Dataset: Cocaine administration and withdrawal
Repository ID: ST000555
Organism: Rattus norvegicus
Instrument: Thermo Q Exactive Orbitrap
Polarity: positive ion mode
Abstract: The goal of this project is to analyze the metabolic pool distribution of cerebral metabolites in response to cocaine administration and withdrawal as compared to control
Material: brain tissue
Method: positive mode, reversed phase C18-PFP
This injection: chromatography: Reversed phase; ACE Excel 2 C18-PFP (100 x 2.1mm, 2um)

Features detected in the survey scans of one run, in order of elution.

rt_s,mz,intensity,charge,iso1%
42,378.1,5.6e4,-,-
42,220.0,5.3e4,-,-
43,195.0,1.4e5,-,-
43,383.7,1.3e5,1,16
43,458.6,8.5e4,-,-
43,268.1,6.1e4,-,-
43,376.8,5.7e4,-,-
43,359.1,5.6e4,-,-
43,352.0,4.8e4,-,-
43,383.1,3.2e4,-,-
43,473.9,3.2e4,-,-
43,261.0,1.0e5,-,-
43,159.1,9.6e4,1,20
43,432.4,9.3e4,-,-
43,304.2,5.5e4,-,-
43,529.8,4.9e4,-,-
43,774.4,4.9e4,-,-
43,233.1,4.7e4,-,-
43,472.1,4.3e4,-,-
43,530.6,3.9e4,-,-
43,636.4,3.6e4,-,-
43,529.2,4.1e4,-,-
43,262.1,3.8e4,-,-
43,422.9,3.8e4,-,-
43,506.8,3.4e4,1,36
43,635.9,3.4e4,-,-
43,371.0,3.2e4,1,19
43,490.1,3.1e4,-,-
44,880.2,1.4e5,-,-
44,282.9,9.4e4,1,22
44,455.1,7.3e4,1,30
44,264.9,6.6e4,-,-
44,196.0,5.9e4,-,-
44,796.7,5.6e4,1,61
44,774.7,5.2e4,-,-
44,135.1,4.8e4,-,-
44,699.0,3.7e4,1,68
44,795.8,3.7e4,-,-
44,880.6,1.1e5,1,34
44,328.1,8.4e4,-,-
44,446.0,4.0e4,-,-
44,954.2,3.6e4,1,67
44,264.3,3.0e4,-,-
45,342.8,1.0e5,-,-
45,782.1,9.5e4,-,-
45,152.5,8.6e4,-,-
45,701.8,4.6e4,-,-
45,177.1,3.8e4,-,-
45,432.0,3.3e4,-,-
45,213.8,1.5e5,-,-
45,288.0,1.3e5,1,21
45,176.0,1.1e5,-,-
45,337.0,7.4e4,1,27
45,555.4,3.6e4,-,-
45,944.8,3.5e4,1,69
46,270.8,7.7e4,-,-
46,230.3,5.6e4,-,-
46,676.9,7.2e4,1,39
46,302.0,6.2e4,-,-
46,345.0,3.5e4,-,-
46,432.7,3.4e4,1,34
47,190.0,1.4e5,-,-
47,161.1,3.7e4,-,-
47,450.7,3.9e4,-,-
47,235.2,3.7e4,-,-
48,247.2,9.0e4,-,-
48,266.2,5.0e4,-,-
48,369.9,4.4e4,-,-
48,276.2,3.4e4,-,-
48,525.2,1.2e5,-,-
48,220.1,3.9e4,-,-
48,155.1,3.1e4,-,-
48,555.6,3.0e4,1,31
48,758.1,6.8e4,-,-
49,775.6,9.8e4,1,30
49,856.6,6.6e4,1,31
49,428.9,6.0e4,1,35
49,504.0,7.5e4,-,-
50,203.2,8.4e4,-,-
50,486.0,7.3e4,-,-
50,678.9,5.6e4,1,42
50,171.1,4.3e4,-,-
50,325.0,4.3e4,-,-
50,311.2,3.0e4,-,-
50,168.1,1.1e5,-,-
50,990.7,3.8e4,-,-
50,503.4,3.8e4,-,-
51,238.0,7.0e4,-,-
51,809.9,5.0e4,1,42
51,189.2,3.5e4,-,-
51,123.1,9.7e4,-,-
52,212.1,7.5e4,-,-
52,295.1,4.8e4,-,-
52,103.2,3.9e4,-,-
53,130.2,7.6e4,-,-
53,351.2,5.9e4,1,22
53,228.2,1.4e5,1,13
53,683.3,1.3e5,-,-
53,764.8,1.2e5,1,27
53,129.2,9.6e4,-,-
53,184.4,4.9e4,-,-
53,251.1,3.0e4,-,-
54,152.1,8.3e4,-,-
54,648.8,7.2e4,1,28
54,135.1,6.4e4,-,-
54,267.1,6.4e4,1,22
54,764.1,3.6e4,-,-
55,180.1,5.3e4,-,-
55,219.2,5.1e4,-,-
55,143.2,4.4e4,-,-
55,249.1,9.4e4,1,22
55,212.1,4.0e4,-,-
56,368.8,4.2e4,-,-
56,514.8,3.5e4,1,24
56,257.1,1.1e5,1,18
56,148.1,6.4e4,-,-
56,224.1,3.5e4,-,-
56,231.1,3.4e4,-,-
56,194.1,3.0e4,-,-
57,141.1,7.0e4,-,-
57,764.8,6.3e4,-,-
57,256.2,4.9e4,-,-
57,348.3,3.9e4,1,19
57,154.1,7.7e4,-,-
57,648.8,5.9e4,-,-
57,277.2,4.8e4,-,-
57,720.0,3.0e4,1,53
58,207.1,1.0e5,-,-
58,456.1,4.1e4,-,-
58,247.2,3.8e4,-,-
58,534.1,6.4e4,1,17
58,305.0,3.0e4,-,-
59,360.7,1.3e5,-,-
59,177.9,1.2e5,-,-
59,179.1,3.3e4,-,-
59,521.8,3.0e4,-,-
59,486.9,1.1e5,1,25
60,285.9,3.0e4,-,-
60,311.9,1.2e5,1,18
60,195.0,4.3e4,-,-
60,425.0,3.7e4,1,24
60,212.1,8.5e4,-,-
60,157.1,7.1e4,-,-
60,265.1,5.7e4,1,17
61,946.0,1.3e5,1,38
61,242.6,5.3e4,-,-
61,219.1,8.0e4,-,-
62,845.3,9.3e4,-,-
62,926.8,5.9e4,1,25
62,855.7,4.0e4,-,-
62,487.7,3.3e4,-,-
62,148.1,6.5e4,-,-
62,180.1,3.7e4,-,-
62,144.4,3.0e4,-,-
63,114.2,8.1e4,-,-
63,205.1,4.5e4,-,-
63,225.0,3.5e4,1,21
63,245.1,1.1e5,-,-
63,324.0,1.3e5,1,19
63,810.8,8.9e4,1,28
63,648.8,3.2e4,1,31
63,856.5,3.1e4,1,65
64,882.0,5.2e4,-,-
64,855.9,4.8e4,-,-
64,641.6,4.3e4,1,16
64,454.1,4.0e4,1,23
64,247.1,3.1e4,-,-
64,227.5,6.0e4,-,-
65,168.1,6.9e4,-,-
65,204.2,3.6e4,-,-
65,252.3,3.4e4,-,-
66,338.8,1.5e5,1,21
66,203.2,7.8e4,-,-
66,167.1,5.2e4,-,-
66,261.9,4.0e4,-,-
66,229.9,3.7e4,-,-
66,192.2,3.5e4,-,-
66,109.1,5.2e4,-,-
66,108.2,3.9e4,-,-
66,913.3,3.2e4,1,38
66,837.9,3.0e4,-,-
67,186.1,9.9e4,-,-
67,919.1,4.8e4,1,49
67,371.0,4.4e4,1,35
67,202.0,3.2e4,-,-
67,176.1,1.2e5,-,-
67,352.8,1.1e5,1,21
67,186.9,5.6e4,-,-
67,934.1,4.9e4,1,48
67,932.6,4.6e4,-,-
67,849.0,4.3e4,1,65
67,201.1,3.6e4,-,-
67,369.2,3.3e4,-,-
67,671.7,1.3e5,-,-
67,924.2,4.1e4,-,-
67,981.2,3.6e4,1,36
67,841.3,3.0e4,1,54
68,327.8,9.4e4,-,-
68,656.8,5.3e4,1,40
68,992.8,5.1e4,1,68
68,824.3,4.4e4,1,63
68,839.1,4.3e4,-,-
68,908.5,4.3e4,-,-
68,925.1,4.2e4,-,-
68,900.7,3.2e4,-,-
68,822.7,3.2e4,-,-
68,656.1,1.5e5,-,-
68,304.1,8.7e4,-,-
68,107.2,8.3e4,-,-
68,136.2,4.7e4,-,-
68,212.9,4.6e4,-,-
68,823.5,4.0e4,-,-
68,984.6,3.5e4,-,-
68,320.6,3.0e4,-,-
68,306.8,3.0e4,-,-
68,533.5,4.6e4,-,-
68,701.3,4.1e4,1,40
69,300.7,1.2e5,-,-
69,485.5,7.3e4,-,-
69,298.8,5.5e4,-,-
69,324.7,3.9e4,-,-
69,316.9,8.5e4,1,17
69,261.2,8.4e4,-,-
69,301.8,7.0e4,1,27
69,286.0,6.8e4,1,27
69,227.6,4.1e4,-,-
69,345.7,3.7e4,1,30
70,180.9,1.2e5,-,-
70,131.1,1.1e5,-,-
70,250.2,9.0e4,1,26
70,258.1,7.9e4,1,21
70,415.7,7.6e4,1,19
70,273.0,7.6e4,-,-
70,224.1,6.7e4,-,-
70,215.2,5.5e4,-,-
70,262.1,4.3e4,-,-
70,375.3,3.6e4,-,-
70,349.2,3.5e4,-,-
70,350.0,3.4e4,-,-
70,454.2,3.1e4,-,-
70,113.2,7.1e4,-,-
70,195.0,5.9e4,-,-
70,189.1,4.2e4,-,-
70,211.1,4.0e4,-,-
71,88.2,1.2e5,-,-
71,105.1,8.8e4,-,-
71,94.2,6.7e4,-,-
71,80.2,8.6e4,-,-
71,990.2,4.0e4,-,-
71,175.2,3.0e4,-,-
72,194.2,3.0e4,-,-
73,168.2,4.1e4,-,-
73,209.9,3.1e4,-,-
73,576.8,3.0e4,-,-
73,594.2,3.2e4,1,20
73,667.3,7.2e4,-,-
73,677.5,3.6e4,-,-
74,675.3,1.0e5,1,19
74,657.3,6.3e4,-,-
74,684.6,4.2e4,1,49
74,317.5,1.1e5,1,28
74,730.2,1.1e5,-,-
74,666.5,9.8e4,-,-
74,738.3,7.8e4,-,-
74,748.7,7.3e4,1,29
74,648.9,7.2e4,1,11
74,258.2,6.7e4,-,-
74,765.6,3.6e4,-,-
75,346.1,1.2e5,1,16
75,756.2,1.1e5,-,-
75,730.6,5.2e4,-,-
75,349.2,3.3e4,-,-
75,766.3,3.0e4,-,-
75,810.8,7.2e4,1,74
75,747.1,6.8e4,-,-
75,208.1,3.3e4,-,-
76,991.4,8.8e4,-,-
76,819.4,8.4e4,-,-
76,892.4,6.2e4,1,37
76,338.7,5.8e4,1,15
76,837.9,5.1e4,-,-
76,918.0,4.5e4,-,-
76,896.3,4.3e4,1,37
76,324.1,4.1e4,-,-
76,909.5,1.1e5,-,-
76,985.6,9.6e4,-,-
76,977.7,9.1e4,-,-
76,317.2,8.0e4,-,-
76,918.8,6.5e4,1,27
76,360.2,6.2e4,-,-
76,972.9,5.4e4,1,62
76,892.0,4.1e4,1,56
76,896.7,4.1e4,-,-
77,977.0,9.3e4,-,-
77,478.3,6.7e4,1,38
77,972.0,4.5e4,-,-
77,981.4,3.2e4,-,-
77,269.2,4.4e4,-,-
77,391.0,1.4e5,1,24
77,330.8,6.7e4,-,-
77,282.0,5.2e4,-,-
77,205.2,5.0e4,-,-
77,204.2,3.3e4,-,-
77,386.3,3.1e4,-,-
78,330.6,9.2e4,-,-
78,442.1,5.0e4,1,27
78,376.2,5.0e4,-,-
78,177.1,3.7e4,-,-
78,129.2,3.6e4,-,-
78,172.2,3.1e4,-,-
78,387.2,1.0e5,1,22
78,161.3,5.0e4,-,-
78,253.2,3.8e4,-,-
78,298.1,3.6e4,-,-
79,352.8,7.1e4,-,-
79,148.1,6.5e4,-,-
79,290.1,3.4e4,-,-
79,135.2,3.3e4,-,-
79,325.0,5.5e4,-,-
79,289.4,4.4e4,-,-
79,341.9,3.6e4,1,33
79,95.4,3.0e4,-,-
79,454.1,3.0e4,-,-
80,193.1,6.6e4,-,-
80,157.2,5.7e4,-,-
80,213.1,3.3e4,-,-
80,488.0,8.0e4,-,-
80,189.2,3.3e4,-,-
80,674.7,1.2e5,1,14
80,261.8,9.1e4,-,-
80,240.2,6.8e4,-,-
80,753.6,4.4e4,-,-
80,749.7,3.3e4,1,72
80,82.9,3.1e4,-,-
80,749.0,3.1e4,-,-
80,385.3,3.0e4,-,-
80,476.3,3.0e4,-,-
81,428.8,1.4e5,-,-
81,222.2,1.3e5,-,-
81,425.7,9.8e4,1,25
81,269.2,7.2e4,-,-
81,433.4,5.7e4,-,-
81,329.9,4.7e4,-,-
81,428.2,3.3e4,-,-
81,421.2,3.8e4,1,25
81,425.1,3.1e4,-,-
81,326.2,1.1e5,1,22
81,206.2,6.6e4,-,-
81,268.1,5.9e4,-,-
81,544.0,4.3e4,1,21
81,203.1,3.5e4,-,-
82,278.1,9.5e4,1,27
82,400.0,6.1e4,-,-
82,361.2,1.2e5,1,22
82,220.9,6.1e4,-,-
83,255.4,1.2e5,-,-
83,510.1,7.3e4,1,30
83,314.3,4.7e4,1,20
83,256.2,4.2e4,-,-
83,530.2,3.1e4,1,35
83,364.1,9.3e4,-,-
83,383.1,9.3e4,1,18
83,180.2,7.6e4,-,-
83,150.2,6.6e4,-,-
83,349.0,5.6e4,1,23
83,95.3,3.5e4,-,-
84,353.5,7.6e4,-,-
84,258.1,6.2e4,-,-
84,101.2,5.9e4,-,-
84,408.0,5.4e4,-,-
84,236.1,4.9e4,-,-
84,466.6,4.5e4,1,28
84,322.8,4.1e4,-,-
84,253.1,4.0e4,-,-
84,369.8,3.9e4,-,-
84,325.0,3.7e4,-,-
84,141.2,3.6e4,-,-
84,247.2,3.2e4,-,-
84,189.2,3.0e4,-,-
84,198.1,7.1e4,-,-
84,311.1,6.1e4,1,34
84,226.2,5.3e4,-,-
84,218.0,4.3e4,-,-
84,353.8,4.2e4,-,-
84,357.1,7.4e4,1,27
84,485.9,6.0e4,-,-
85,221.1,3.3e4,-,-
85,397.1,3.9e4,-,-
86,145.2,1.3e5,-,-
86,259.1,9.5e4,-,-
86,208.1,4.9e4,-,-
86,209.9,3.6e4,-,-
86,152.1,1.4e5,-,-
86,175.2,1.1e5,-,-
86,190.1,3.3e4,-,-
86,176.1,4.5e4,-,-
86,247.1,3.5e4,-,-
87,468.9,1.3e5,-,-
87,423.9,8.7e4,1,20
87,671.0,4.1e4,-,-
